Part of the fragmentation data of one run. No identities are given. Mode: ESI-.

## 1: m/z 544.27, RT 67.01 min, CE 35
(474.91,1)|(476.11,100)|(477.21,26)|(480.85,54)|(497.04,1)|(498.11,1)|(499.11,1)|(524.10,4)|(525.21,4)|(526.40,2)|(527.24,1)

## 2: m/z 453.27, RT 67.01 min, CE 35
(255.24,2)|(407.19,100)|(408.28,16)|(434.90,7)

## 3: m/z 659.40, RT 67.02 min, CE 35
(403.12,2)|(544.79,2)|(589.81,3)|(590.80,3)|(591.77,2)|(599.31,100)|(600.34,32)|(612.12,1)|(613.19,3)|(614.40,1)|(639.23,2)|(640.23,1)|(641.20,3)|(642.22,1)|(643.19,1)

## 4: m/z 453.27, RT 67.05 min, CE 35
(255.35,2)|(407.26,100)|(408.23,17)|(434.90,7)|(435.89,1)

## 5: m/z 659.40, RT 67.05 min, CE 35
(402.99,1)|(544.63,1)|(589.87,4)|(590.84,2)|(591.83,2)|(599.30,100)|(600.37,36)|(611.95,1)|(613.00,2)|(613.96,3)|(639.27,3)|(640.23,2)|(641.17,2)

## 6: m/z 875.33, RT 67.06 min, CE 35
(625.71,6)|(668.09,11)|(710.11,21)|(727.80,100)|(737.40,1)|(805.22,2)|(806.79,1)|(827.03,3)|(828.15,12)|(828.91,75)

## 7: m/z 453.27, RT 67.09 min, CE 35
(255.26,2)|(407.23,100)|(408.23,18)|(434.92,8)|(435.97,1)

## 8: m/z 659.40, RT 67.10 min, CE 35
(403.13,1)|(544.81,1)|(589.79,3)|(590.78,2)|(591.87,2)|(599.28,100)|(600.27,34)|(611.78,1)|(613.08,4)|(639.23,3)|(640.29,3)|(641.14,4)|(642.18,2)|(643.07,1)

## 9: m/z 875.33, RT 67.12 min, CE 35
(524.89,1)|(625.80,3)|(668.12,8)|(709.97,21)|(727.88,100)|(804.43,1)|(805.25,2)|(827.21,4)|(828.12,10)|(828.77,63)

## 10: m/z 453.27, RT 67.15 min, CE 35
(255.21,3)|(407.16,100)|(408.15,20)|(434.94,7)|(435.91,1)

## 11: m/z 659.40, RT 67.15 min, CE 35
(402.98,1)|(589.95,4)|(590.72,2)|(591.93,2)|(599.29,100)|(600.37,36)|(611.91,3)|(613.27,4)|(614.19,1)|(615.20,1)|(639.33,3)|(640.46,2)|(641.26,3)|(643.25,1)

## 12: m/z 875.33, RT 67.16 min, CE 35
(625.74,5)|(668.14,11)|(709.92,24)|(727.83,100)|(728.76,2)|(804.96,3)|(806.14,2)|(810.96,1)|(825.89,1)|(828.69,91)|(829.79,2)|(857.52,1)

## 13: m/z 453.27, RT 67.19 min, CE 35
(255.21,3)|(407.21,100)|(408.17,16)|(434.84,7)|(435.96,1)

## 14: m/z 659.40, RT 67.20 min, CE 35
(403.03,1)|(589.93,4)|(590.93,2)|(591.89,3)|(599.35,100)|(600.39,30)|(611.55,1)|(612.17,1)|(613.26,5)|(614.20,2)|(639.32,3)|(640.25,2)|(641.22,3)|(642.16,2)

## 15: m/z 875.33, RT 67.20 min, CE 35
(524.95,1)|(625.73,3)|(668.14,9)|(709.94,23)|(727.85,100)|(728.77,2)|(804.98,1)|(806.02,2)|(807.49,1)|(810.88,2)|(826.89,4)|(827.97,3)|(828.72,90)|(829.76,1)

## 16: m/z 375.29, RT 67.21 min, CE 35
(188.95,3)|(218.82,3)|(227.22,1)|(235.11,2)|(238.85,2)|(241.31,2)|(245.03,3)|(254.89,3)|(269.84,3)|(274.28,2)|(282.76,2)|(284.19,3)|(286.18,4)|(287.86,1)|(293.10,6)|(305.93,16)|(306.87,10)|(307.73,1)|(309.12,1)|(315.27,6)|(317.00,3)|(318.99,3)|(321.27,2)|(328.72,31)|(330.02,46)|(330.71,100)|(331.90,36)|(332.85,4)|(353.84,7)|(355.24,3)|(356.15,30)|(357.19,6)|(358.35,12)|(360.04,4)|(370.46,2)|(372.48,2)

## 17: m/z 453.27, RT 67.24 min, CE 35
(255.27,3)|(407.18,100)|(408.20,18)|(434.86,6)|(436.03,1)

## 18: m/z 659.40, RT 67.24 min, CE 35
(589.75,3)|(590.64,3)|(591.93,3)|(599.29,100)|(600.31,33)|(611.63,2)|(613.28,3)|(614.21,2)|(639.30,3)|(640.30,1)|(641.18,4)|(642.27,2)

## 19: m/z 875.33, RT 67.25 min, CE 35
(625.89,3)|(668.15,8)|(709.98,22)|(727.82,100)|(728.79,1)|(805.12,3)|(806.16,2)|(810.27,2)|(827.00,2)|(828.03,9)|(828.78,68)|(829.85,1)

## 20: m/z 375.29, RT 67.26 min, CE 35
(193.04,3)|(222.94,4)|(226.98,2)|(238.91,2)|(248.19,2)|(263.71,2)|(267.03,2)|(276.96,1)|(280.79,1)|(284.85,4)|(286.30,2)|(290.88,8)|(305.92,5)|(306.84,8)|(307.76,5)|(309.88,1)|(311.96,1)|(313.05,2)|(318.04,3)|(328.64,35)|(329.66,31)|(330.26,8)|(330.87,100)|(331.82,27)|(332.79,6)|(337.05,4)|(340.95,3)|(342.09,2)|(353.92,1)|(355.05,4)|(355.79,4)|(356.41,3)|(357.19,10)|(358.15,3)|(370.26,1)|(373.28,5)

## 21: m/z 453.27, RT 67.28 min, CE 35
(255.16,4)|(407.18,100)|(408.17,18)|(434.89,6)

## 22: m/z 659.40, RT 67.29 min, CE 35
(402.99,1)|(589.78,3)|(590.81,3)|(591.88,3)|(599.34,100)|(600.43,35)|(611.87,1)|(613.04,3)|(614.06,2)|(615.01,1)|(639.10,3)|(640.15,1)|(641.25,3)|(642.32,1)|(643.35,1)

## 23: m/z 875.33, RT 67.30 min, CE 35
(524.76,2)|(625.85,4)|(668.22,8)|(710.01,20)|(727.82,100)|(728.82,2)|(804.96,2)|(806.07,2)|(810.79,1)|(827.06,2)|(828.04,8)|(828.74,73)|(829.65,1)

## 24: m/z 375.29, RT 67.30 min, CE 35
(171.00,2)|(177.06,2)|(200.22,2)|(219.10,2)|(219.77,2)|(238.89,4)|(240.09,3)|(256.90,4)|(259.06,1)|(259.99,1)|(265.07,1)|(274.16,1)|(276.49,2)|(280.86,5)|(286.79,5)|(290.03,1)|(302.69,2)|(305.85,7)|(306.92,4)|(307.84,2)|(309.82,2)|(311.03,1)|(314.04,8)|(316.02,3)|(318.28,1)|(328.67,31)|(329.81,24)|(330.76,100)|(331.70,28)|(332.79,12)|(335.82,2)|(346.45,2)|(354.89,8)|(356.20,16)|(357.09,11)|(358.13,5)

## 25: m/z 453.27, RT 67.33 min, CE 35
(255.21,4)|(407.18,100)|(408.20,16)|(434.85,6)|(435.95,2)

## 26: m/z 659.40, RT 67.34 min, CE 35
(403.02,1)|(589.47,1)|(590.13,3)|(590.80,3)|(591.95,3)|(599.34,100)|(600.38,31)|(611.83,2)|(613.06,4)|(613.98,3)|(614.82,1)|(639.28,3)|(640.31,2)|(641.29,5)|(642.45,1)|(643.30,1)

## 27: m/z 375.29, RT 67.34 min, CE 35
(225.30,1)|(239.01,3)|(242.03,4)|(248.81,1)|(263.30,1)|(265.41,6)|(280.82,1)|(286.70,2)|(290.89,3)|(293.04,1)|(302.41,3)|(305.89,6)|(307.10,4)|(307.84,3)|(310.00,2)|(313.29,2)|(317.94,3)|(319.14,1)|(328.86,22)|(329.80,15)|(330.74,100)|(331.88,11)|(332.74,2)|(338.76,1)|(344.97,1)|(356.25,15)|(357.35,3)|(358.06,1)|(359.18,4)|(360.01,4)|(375.29,2)

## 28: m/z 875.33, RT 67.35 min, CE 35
(625.71,4)|(668.25,9)|(710.05,21)|(727.78,100)|(728.67,1)|(804.82,2)|(805.82,2)|(807.06,1)|(826.96,2)|(828.67,76)

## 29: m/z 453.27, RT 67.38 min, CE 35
(255.24,4)|(407.26,100)|(408.18,16)|(434.90,7)|(435.90,1)

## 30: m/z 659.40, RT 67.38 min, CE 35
(402.81,1)|(589.79,4)|(590.88,2)|(591.89,4)|(599.33,100)|(600.35,35)|(611.64,1)|(613.05,2)|(613.79,2)|(614.96,1)|(639.22,3)|(640.12,2)|(641.21,4)|(642.25,2)

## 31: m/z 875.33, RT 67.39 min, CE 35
(626.01,4)|(668.07,11)|(709.92,24)|(727.80,100)|(728.57,1)|(804.89,3)|(806.27,2)|(807.49,1)|(827.94,15)|(828.75,73)|(831.05,1)

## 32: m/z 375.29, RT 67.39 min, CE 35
(126.88,3)|(218.74,3)|(228.64,2)|(242.96,2)|(249.19,2)|(265.46,2)|(276.24,1)|(279.14,2)|(284.92,2)|(286.41,10)|(287.80,2)|(289.86,4)|(293.58,3)|(302.04,2)|(305.39,3)|(306.13,7)|(306.99,3)|(309.41,1)|(314.67,2)|(315.96,1)|(326.91,2)|(328.19,7)|(328.81,24)|(329.88,56)|(330.83,100)|(331.82,24)|(332.70,5)|(344.01,2)|(347.23,4)|(353.88,4)|(356.20,19)|(357.14,16)|(358.42,11)|(359.23,2)|(366.43,5)|(370.96,2)

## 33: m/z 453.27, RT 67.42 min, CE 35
(255.21,4)|(407.18,100)|(408.18,17)|(434.88,6)

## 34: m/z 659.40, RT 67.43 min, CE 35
(403.02,1)|(589.91,4)|(590.82,2)|(591.88,3)|(599.26,100)|(600.34,39)|(611.83,2)|(613.06,5)|(613.90,1)|(639.23,3)|(640.30,1)|(641.35,2)|(642.26,1)

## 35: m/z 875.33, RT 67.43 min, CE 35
(524.81,2)|(625.76,5)|(668.20,9)|(710.03,21)|(727.82,100)|(805.13,2)|(806.14,2)|(809.94,1)|(827.01,3)|(828.70,81)|(829.46,1)

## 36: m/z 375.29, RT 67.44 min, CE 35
(125.10,1)|(176.07,1)|(182.10,1)|(200.83,1)|(220.93,2)|(232.97,3)|(238.98,2)|(243.07,2)|(262.58,2)|(280.87,5)|(286.54,1)|(289.89,3)|(290.91,3)|(300.30,2)|(305.99,6)|(306.84,6)|(307.96,1)|(313.97,2)|(317.35,4)|(328.68,20)|(329.73,36)|(330.71,100)|(331.71,22)|(332.71,3)|(339.13,1)|(345.90,1)|(355.05,3)|(356.21,13)|(357.19,8)|(358.12,7)|(359.96,2)|(372.11,2)|(373.32,3)

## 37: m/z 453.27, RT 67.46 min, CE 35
(255.16,5)|(407.22,100)|(408.21,18)|(434.94,7)|(435.99,1)

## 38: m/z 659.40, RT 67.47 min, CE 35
(402.90,1)|(589.71,3)|(590.89,4)|(591.94,1)|(599.29,100)|(600.25,39)|(611.71,2)|(613.04,4)|(614.12,2)|(639.31,3)|(640.32,1)|(641.39,3)|(643.41,1)

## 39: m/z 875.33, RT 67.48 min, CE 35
(524.90,1)|(625.66,5)|(668.18,10)|(710.05,21)|(727.79,100)|(728.65,2)|(805.15,2)|(806.30,1)|(826.98,2)|(828.03,13)|(828.78,78)|(829.94,1)

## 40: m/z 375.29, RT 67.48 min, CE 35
(133.09,1)|(176.93,1)|(239.27,3)|(266.07,3)|(274.23,2)|(289.27,1)|(291.06,2)|(306.93,9)|(310.29,2)|(310.94,3)|(313.99,2)|(316.04,1)|(328.13,6)|(328.93,18)|(329.88,31)|(330.83,100)|(331.70,11)|(332.73,5)|(354.58,3)|(355.19,7)|(356.49,7)|(357.33,2)|(358.24,4)|(359.28,6)|(360.19,2)|(375.40,3)
